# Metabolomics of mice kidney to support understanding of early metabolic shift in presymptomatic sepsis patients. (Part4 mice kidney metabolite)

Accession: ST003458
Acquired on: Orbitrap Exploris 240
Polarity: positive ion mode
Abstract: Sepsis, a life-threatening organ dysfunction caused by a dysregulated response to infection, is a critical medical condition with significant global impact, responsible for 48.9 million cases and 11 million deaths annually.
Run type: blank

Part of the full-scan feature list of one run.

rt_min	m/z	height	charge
10.98	230.890	5.1e4	-
10.99	732.548	2.9e5	1
10.99	492.364	9.8e4	-
10.99	664.429	9.4e4	-
10.99	219.174	8.6e4	-
10.99	144.983	7.0e4	-
10.99	172.170	6.9e4	-
10.99	343.296	6.5e4	-
10.99	88.039	6.0e4	-
10.99	291.195	5.9e4	-
11.00	584.472	1.8e5	-
11.00	491.309	7.8e4	-
11.00	213.185	6.4e4	-
11.00	532.710	6.0e4	-
11.02	244.191	7.5e4	-
11.02	85.101	7.3e4	-
11.02	143.107	5.8e4	-
11.03	688.521	4.1e5	1
11.03	255.232	3.8e5	-
11.03	237.221	1.9e5	-
11.03	248.258	8.3e4	-
11.03	197.154	7.9e4	-
11.03	277.214	7.9e4	-
11.03	193.122	7.9e4	-
11.03	70.073	6.6e4	-
11.03	229.143	6.1e4	-
11.04	485.306	3.4e5	1
11.04	952.579	2.2e5	1
11.04	470.351	9.9e4	-
11.04	242.248	8.6e4	-
11.04	331.889	7.3e4	-
11.06	496.385	2.1e5	-
11.06	716.516	1.2e5	-
11.06	535.335	1.1e5	-
11.06	299.014	7.5e4	-
11.06	197.117	5.9e4	-
11.07	708.457	1.3e5	-
11.07	286.274	1.0e5	-
11.07	347.126	7.3e4	-
11.08	908.553	3.1e5	1
11.08	71.086	2.5e5	-
11.08	672.490	1.9e5	-
11.08	429.241	1.8e5	1
11.08	422.327	1.0e5	-
11.08	426.324	8.4e4	-
11.08	628.500	7.8e4	-
11.08	377.326	7.0e4	-
11.09	463.293	1.0e5	-
11.09	167.034	9.4e4	-
11.09	183.138	8.3e4	-
11.09	461.363	8.3e4	-
11.09	209.190	7.9e4	-
11.09	111.080	7.3e4	-
11.10	452.359	1.2e5	-
11.10	258.215	7.5e4	-
11.11	790.587	1.1e5	-
11.11	113.132	9.5e4	-
11.11	109.065	8.3e4	-
11.11	352.321	7.4e4	-
11.11	472.781	5.9e4	-
11.11	144.102	5.7e4	-
11.13	864.526	3.7e5	1
11.13	89.071	8.5e4	-
11.13	629.467	7.7e4	-
11.13	804.490	6.4e4	-
11.13	67.054	5.7e4	-
11.14	312.363	1.9e5	-
11.14	358.368	1.8e5	-
11.14	445.289	7.7e4	-
11.14	469.296	7.5e4	-
11.14	420.319	7.0e4	-
11.14	632.278	6.8e4	-
11.15	150.027	1.0e5	-
11.15	193.143	9.2e4	-
11.16	148.097	5.6e4	-
11.17	820.500	4.3e5	1
11.17	213.160	7.4e4	-
11.17	495.224	6.0e4	-
11.17	315.134	5.9e4	-
11.18	659.288	3.0e5	-
11.18	637.306	2.7e5	1
11.18	297.241	2.3e5	-
11.18	675.262	1.4e5	-
11.18	585.441	9.9e4	-
11.18	600.698	9.0e4	-
11.18	269.211	8.2e4	-
11.18	97.101	7.5e4	-
11.18	225.185	7.5e4	-
11.18	350.947	7.4e4	-
11.18	668.348	7.0e4	-
11.18	296.899	6.7e4	-
11.18	88.039	6.7e4	-
11.19	292.285	3.1e5	-
11.19	512.316	1.4e5	-
11.19	407.337	1.4e5	-
11.19	535.336	8.3e4	-
11.19	243.196	8.2e4	-
11.19	369.384	6.5e4	-
11.19	518.813	6.3e4	-
11.19	313.178	6.1e4	-
